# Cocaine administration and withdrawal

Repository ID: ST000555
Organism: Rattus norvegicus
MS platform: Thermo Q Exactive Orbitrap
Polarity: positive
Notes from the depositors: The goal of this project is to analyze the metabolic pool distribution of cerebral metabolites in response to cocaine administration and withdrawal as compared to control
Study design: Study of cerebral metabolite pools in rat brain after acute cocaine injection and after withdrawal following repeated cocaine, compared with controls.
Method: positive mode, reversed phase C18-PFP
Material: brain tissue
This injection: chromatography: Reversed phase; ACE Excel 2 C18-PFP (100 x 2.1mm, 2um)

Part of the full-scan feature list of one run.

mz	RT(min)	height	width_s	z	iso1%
666.7	2.87	1.3e5	2	-	-
818.0	2.88	6.5e5	2	-	-
972.7	2.88	3.3e5	4	-	-
811.0	2.88	2.0e5	7	-	-
624.3	2.88	1.9e5	2	-	-
792.6	2.89	1.9e5	2	-	-
567.1	2.89	1.3e5	4	-	-
655.0	2.89	1.4e6	3	-	-
546.0	2.89	4.6e5	3	-	-
973.3	2.89	3.6e5	3	1	11
244.0	2.90	8.3e6	2	1	13
246.1	2.90	7.7e6	2	1	10
818.5	2.90	2.7e6	3	-	-
375.2	2.90	1.2e5	3	1	17
865.8	2.91	1.5e5	2	1	39
798.4	2.91	1.4e5	4	-	-
440.8	2.91	1.3e5	2	-	-
855.4	2.91	1.3e5	3	1	47
877.0	2.91	4.3e5	4	-	-
196.0	2.91	3.4e5	3	-	-
197.1	2.91	2.2e5	2	-	-
642.0	2.91	2.2e5	4	-	-
654.4	2.91	1.8e5	5	-	-
647.8	2.91	1.2e5	4	-	-
799.8	2.91	1.2e5	2	-	-
866.5	2.91	1.2e5	2	-	-
701.9	2.92	1.9e5	3	-	-
585.5	2.93	5.0e5	3	1	12
648.8	2.93	1.8e5	2	-	-
702.4	2.93	3.0e6	2	-	-
877.7	2.93	2.5e6	2	-	-
799.5	2.94	5.4e5	3	-	-
432.3	2.94	4.3e5	2	1	20
612.7	2.94	1.6e5	3	-	-
734.6	2.94	1.5e5	3	-	-
917.9	2.94	1.3e5	1	1	53
599.6	2.95	3.0e6	3	-	-
479.8	2.95	4.7e5	3	1	5
798.9	2.95	1.3e6	3	-	-
612.2	2.95	1.4e5	3	-	-
511.1	2.96	1.4e5	3	-	-
723.9	2.96	1.4e5	4	1	55
638.4	2.97	2.3e5	4	-	-
682.9	2.97	5.9e5	2	1	7
546.6	2.97	2.7e5	2	-	-
531.8	2.97	2.1e5	2	-	-
708.8	2.98	4.2e5	2	1	26
909.9	2.98	1.5e5	3	1	40
596.1	2.99	3.0e6	3	-	-
477.0	2.99	5.2e5	3	1	5
214.1	2.99	2.5e5	2	1	16
609.1	2.99	1.3e5	5	-	-
811.5	2.99	1.2e5	4	1	44
794.3	2.99	1.6e6	2	-	-
595.4	2.99	4.5e5	3	-	-
583.5	2.99	1.2e5	3	-	-
590.2	3.00	3.4e5	3	-	-
729.0	3.00	2.8e5	3	-	-
786.3	3.00	2.5e5	5	1	43
793.3	3.00	1.5e5	3	-	-
583.4	3.00	1.2e5	4	-	-
971.7	3.00	1.2e5	2	-	-
743.6	3.01	3.3e5	4	-	-
786.7	3.01	2.9e5	3	1	24
679.2	3.01	5.8e5	4	-	-
743.9	3.01	4.3e5	2	1	14
558.2	3.01	4.1e5	3	1	6
754.5	3.02	1.0e6	2	-	-
679.5	3.02	6.4e5	2	-	-
603.8	3.02	5.3e5	2	-	-
543.7	3.02	1.8e5	2	-	-
905.0	3.02	1.8e5	3	1	64
673.4	3.03	1.4e5	4	1	30
753.8	3.03	1.3e5	7	-	-
767.6	3.03	8.8e5	2	-	-
639.8	3.03	4.9e5	2	-	-
959.2	3.03	4.4e5	2	-	-
617.0	3.04	3.3e5	2	-	-
641.4	3.04	1.3e5	4	1	46
771.0	3.05	1.3e6	2	-	-
981.0	3.05	1.7e5	3	-	-
641.7	3.05	1.2e5	4	-	-
591.7	3.05	1.6e5	3	-	-
736.2	3.06	6.4e5	2	1	9
476.3	3.06	3.1e5	2	1	31
589.2	3.06	2.5e5	3	-	-
981.6	3.06	1.3e5	2	-	-
742.3	3.07	1.6e5	2	1	34
761.5	3.08	2.2e6	2	-	-
609.4	3.08	9.1e5	3	-	-
813.5	3.08	6.3e5	2	1	37
650.9	3.08	1.9e5	2	1	58
760.7	3.08	1.4e5	2	-	-
160.1	3.09	5.1e5	2	1	15
732.3	3.09	2.9e5	4	-	-
376.1	3.09	2.0e5	2	1	18
608.8	3.09	1.2e5	4	-	-
732.7	3.10	5.5e5	3	1	15
586.4	3.10	2.8e5	2	-	-
976.3	3.10	2.0e5	3	1	34
